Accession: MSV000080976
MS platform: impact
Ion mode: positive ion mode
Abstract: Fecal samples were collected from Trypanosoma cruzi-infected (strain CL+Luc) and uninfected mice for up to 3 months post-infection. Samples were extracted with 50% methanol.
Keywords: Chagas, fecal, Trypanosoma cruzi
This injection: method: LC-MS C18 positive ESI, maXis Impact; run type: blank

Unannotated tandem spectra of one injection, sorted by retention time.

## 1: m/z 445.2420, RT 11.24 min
m/z: 107.9732, 158.9712, 175.0398, 176.0702, 399.2351, 400.2466, 443.3388, 445.2426
Rel. Int.: 5, 7, 8, 15, 27, 5, 37, 100

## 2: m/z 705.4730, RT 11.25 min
m/z: 87.0507, 157.1070, 158.9701, 226.9556, 233.1779, 409.2631, 438.2887, 467.3133, 505.3369, 554.8788, 692.2065, 702.4793, 702.7353, 702.9806, 703.2282, 703.4802, 703.7288, 705.4689
Rel. Int.: 27, 7, 12, 38, 7, 8, 9, 9, 9, 7, 7, 9, 14, 35, 40, 40, 19, 100

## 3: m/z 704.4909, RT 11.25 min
m/z: 87.0514, 115.0828, 117.0978, 157.1070, 158.9699, 175.1378, 203.1355, 226.9556, 233.1789, 362.9256, 409.2708, 438.2933, 525.3495, 583.3941, 692.2188, 702.4762, 702.7042, 702.9748
Rel. Int.: 61, 17, 23, 27, 45, 35, 21, 81, 19, 19, 22, 32, 20, 26, 18, 29, 24, 100

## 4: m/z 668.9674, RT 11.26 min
m/z: 90.9845, 117.0975, 158.9686, 226.9573, 371.2439, 417.2702, 438.2855, 446.2856, 496.3322, 525.3398, 665.9585, 666.2076, 666.4580, 666.7102, 666.7725, 666.9653, 667.1121, 667.4418
Rel. Int.: 9, 17, 23, 54, 10, 9, 15, 15, 14, 10, 86, 100, 100, 65, 28, 38, 36, 29

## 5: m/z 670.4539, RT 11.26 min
m/z: 87.0518, 117.0978, 158.9711, 186.1292, 226.9540, 409.2758, 431.2912, 438.2905, 438.7914, 447.2911, 475.3076, 496.8309, 525.3494, 583.8902, 666.9684, 667.4453, 667.7818, 670.4583
Rel. Int.: 14, 12, 15, 10, 22, 13, 9, 12, 12, 15, 10, 9, 10, 10, 11, 16, 14, 100

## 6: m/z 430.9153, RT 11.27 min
m/z: 90.9838, 158.9693, 159.9711, 163.0037, 184.8938, 226.9543, 428.3102, 429.2849
Rel. Int.: 77, 100, 5, 5, 5, 49, 19, 28

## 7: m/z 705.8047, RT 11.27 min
m/z: 87.0515, 117.0975, 158.9687, 175.1377, 203.1305, 226.9538, 341.1935, 380.2512, 409.2693, 533.3330, 692.2168, 702.7288, 702.9810, 703.2264, 703.4740, 703.7226, 703.9778, 705.8026
Rel. Int.: 31, 13, 12, 9, 9, 35, 7, 8, 8, 7, 7, 18, 20, 25, 27, 13, 9, 100

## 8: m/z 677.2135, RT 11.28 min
m/z: 157.1284, 175.1383, 380.2437, 409.2644, 438.2909, 467.3165, 496.3274, 497.3237, 505.3396, 525.3508, 547.3622, 554.3671, 554.8721, 612.4122, 612.9240, 642.4412, 675.4503, 677.2091
Rel. Int.: 12, 14, 20, 15, 17, 21, 15, 16, 13, 25, 14, 20, 18, 14, 14, 12, 30, 100

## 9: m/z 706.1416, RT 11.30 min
m/z: 87.0514, 117.0957, 175.1379, 203.1322, 226.9547, 261.1711, 409.2721, 447.2918, 533.3465, 612.4196, 690.4692, 702.9780, 703.2271, 703.4801, 703.7390, 703.9861, 704.4660, 706.1392
Rel. Int.: 37, 11, 12, 10, 24, 6, 9, 7, 9, 7, 8, 18, 26, 23, 8, 7, 7, 100

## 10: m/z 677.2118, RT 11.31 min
m/z: 87.0521, 117.0967, 233.1792, 380.2513, 396.9300, 409.2672, 438.2887, 460.3047, 467.3096, 496.3275, 525.3553, 526.3474, 554.3725, 554.8715, 583.3903, 641.9438, 675.4456, 677.2129
Rel. Int.: 10, 18, 10, 16, 9, 22, 19, 13, 19, 13, 14, 10, 15, 11, 14, 9, 21, 100

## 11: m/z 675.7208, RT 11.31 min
m/z: 175.1397, 380.2492, 389.2571, 409.2699, 409.7714, 431.7831, 438.2886, 467.3240, 496.3329, 496.8326, 518.3521, 525.3495, 525.8559, 547.3696, 554.3773, 576.3944, 583.4006, 583.8950
Rel. Int.: 67, 90, 77, 87, 60, 74, 100, 66, 72, 62, 97, 76, 94, 81, 66, 65, 66, 85

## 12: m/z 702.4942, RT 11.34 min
m/z: 87.0509, 117.0974, 158.9691, 203.1329, 226.9557, 233.1811, 261.1723, 371.2458, 389.2534, 417.2521, 438.2935, 496.3247, 525.3500, 621.4196, 681.9700, 698.9576, 699.4618, 699.9615
Rel. Int.: 60, 26, 17, 19, 100, 19, 15, 15, 18, 14, 17, 16, 13, 12, 15, 42, 36, 15
